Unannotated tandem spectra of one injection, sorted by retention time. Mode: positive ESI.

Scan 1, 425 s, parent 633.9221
89.0466|35, 209.0296|51, 393.1152|37, 397.1569|32, 515.1877|33, 560.1817|36, 593.1542|40, 609.8497|100, 626.4352|44, 631.4328|33

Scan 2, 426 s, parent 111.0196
87.0019|44, 88.0074|32, 90.0046|20, 91.0066|23, 99.0119|34, 99.9487|58, 100.0150|39, 101.0140|26, 109.0184|51, 111.0200|100

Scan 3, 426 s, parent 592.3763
133.0878|11, 336.2101|3, 375.1953|4, 434.1192|3, 483.2798|6, 581.3788|5, 581.8826|4, 589.9012|17, 590.4079|5, 592.3768|100

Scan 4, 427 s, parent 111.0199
77.9980|24, 82.9952|30, 87.0050|77, 90.0081|100, 91.0064|23, 98.0090|32, 99.0123|85, 100.0110|26, 109.0169|24, 111.0203|33

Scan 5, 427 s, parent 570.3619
133.0860|25, 177.1143|18, 253.1358|12, 258.1069|11, 446.7196|11, 524.3616|11, 538.3649|10, 565.9678|11, 567.8524|10, 570.3660|100

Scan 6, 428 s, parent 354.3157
92.8643|15, 131.0888|27, 147.0830|13, 213.2141|16, 313.2870|30, 331.2993|62, 337.8824|14, 338.3343|15, 352.3944|30, 354.3202|100

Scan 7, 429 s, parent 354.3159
77.0059|13, 99.0609|14, 143.9566|9, 147.0807|9, 295.2783|11, 313.2863|15, 331.3066|32, 332.3053|11, 352.3895|23, 354.3199|100

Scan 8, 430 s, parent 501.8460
127.1509|56, 133.0883|100, 221.1398|53, 377.2428|60, 395.2208|72, 442.7148|61, 481.9161|71, 493.3297|66, 493.8467|91, 501.8490|56

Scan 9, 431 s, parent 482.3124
91.0654|13, 221.1400|12, 248.8383|12, 298.1613|13, 308.2861|17, 377.3019|11, 400.6764|14, 400.7335|11, 471.3550|15, 482.3185|100

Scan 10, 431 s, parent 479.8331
98.9853|98, 134.9170|64, 262.0450|75, 309.1890|76, 314.8626|67, 352.7467|56, 373.9222|100, 426.9421|74, 463.8316|56, 471.3318|100

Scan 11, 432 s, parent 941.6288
135.0903|13, 179.0039|13, 186.1166|10, 231.1127|11, 337.1248|10, 539.5928|9, 584.3195|12, 858.6934|10, 907.4946|10, 941.6396|100

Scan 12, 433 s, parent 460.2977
89.0593|20, 182.9494|37, 208.8661|16, 229.0524|19, 261.8896|21, 402.8655|17, 421.1861|19, 424.2632|16, 449.3173|54, 460.3044|100

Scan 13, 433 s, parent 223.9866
99.9337|24, 116.9851|21, 127.9736|23, 137.9653|34, 151.0857|25, 161.9723|24, 169.1263|23, 183.9873|25, 184.9883|39, 200.9739|100

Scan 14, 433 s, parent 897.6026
281.0801|11, 323.7706|10, 528.7438|11, 753.7156|15, 801.6643|10, 809.5984|10, 828.1125|15, 838.0204|11, 893.6464|9, 897.6108|100

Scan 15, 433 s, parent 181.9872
97.9686|17, 113.9664|20, 139.0438|10, 140.9679|12, 141.9585|100, 155.0126|11, 155.9713|11, 157.9746|9, 159.9713|36, 177.9558|22

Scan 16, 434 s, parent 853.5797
142.0306|18, 239.2370|20, 313.2728|27, 359.7441|25, 407.2109|22, 523.8840|39, 524.2983|22, 524.3771|38, 811.3656|23, 853.5824|100

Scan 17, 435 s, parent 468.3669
186.9472|7, 188.1282|100, 189.1311|6, 206.1377|18, 425.1817|7, 468.3672|51

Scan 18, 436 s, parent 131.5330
90.9016|25, 117.9550|37, 120.0244|32, 121.9673|100, 122.0192|41, 124.9659|37, 126.9581|11

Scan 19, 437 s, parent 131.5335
108.8504|9, 111.0203|100, 112.0161|15, 112.9335|13, 116.9683|20, 119.0138|33, 121.9638|15, 126.9611|20

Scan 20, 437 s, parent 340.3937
116.9721|3, 149.9397|6, 172.9549|4, 218.1249|3, 245.8977|3, 298.3522|3, 298.7593|3, 338.3244|3, 338.3776|54, 340.3923|100

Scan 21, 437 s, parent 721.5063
80.9715|4, 117.0945|5, 212.2364|4, 233.0232|4, 371.1670|4, 411.1768|5, 435.9650|5, 637.9413|5, 653.1440|4, 721.5042|100

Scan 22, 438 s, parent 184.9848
116.9719|18, 117.9551|12, 117.9787|45, 138.9570|11, 139.9890|16, 143.9600|100, 161.9677|52, 163.1146|11, 181.9735|10, 184.9836|12

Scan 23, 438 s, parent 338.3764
116.9703|4, 209.8813|4, 239.2136|5, 254.8539|3, 267.2624|3, 273.9183|3, 278.2613|3, 296.0378|3, 317.8395|3, 338.3780|100

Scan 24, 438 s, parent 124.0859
113.9631|27, 114.9670|14, 115.9660|17, 124.0860|100

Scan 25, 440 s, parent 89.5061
78.0064|4, 87.0030|100

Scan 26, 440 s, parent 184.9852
99.9677|52, 117.9785|52, 127.9732|28, 143.9577|100, 143.9929|25, 161.9734|79, 162.9719|27, 163.9614|26, 179.9776|27, 184.9864|35

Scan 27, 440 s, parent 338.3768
152.9962|2, 172.9570|2, 200.8598|2, 215.0194|2, 238.2503|2, 280.2529|3, 295.9877|2, 298.3447|4, 336.3761|2, 338.3779|100

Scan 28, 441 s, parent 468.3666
188.1273|100, 189.1310|11, 206.1391|30, 468.3692|89

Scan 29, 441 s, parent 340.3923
154.9716|4, 172.9552|4, 174.9524|4, 227.0357|4, 298.3472|6, 338.1582|5, 338.2378|19, 338.2928|5, 338.3771|57, 340.3941|100

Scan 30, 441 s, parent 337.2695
155.0170|10, 168.9960|14, 170.9980|17, 172.9901|23, 185.0117|15, 186.9996|11, 189.0085|11, 215.0345|11, 335.1634|23, 337.2724|100

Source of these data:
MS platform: maXis
Preparation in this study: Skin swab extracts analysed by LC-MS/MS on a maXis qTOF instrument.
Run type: standard
Material: Aveeno body product (lotion)
Data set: skin swabs
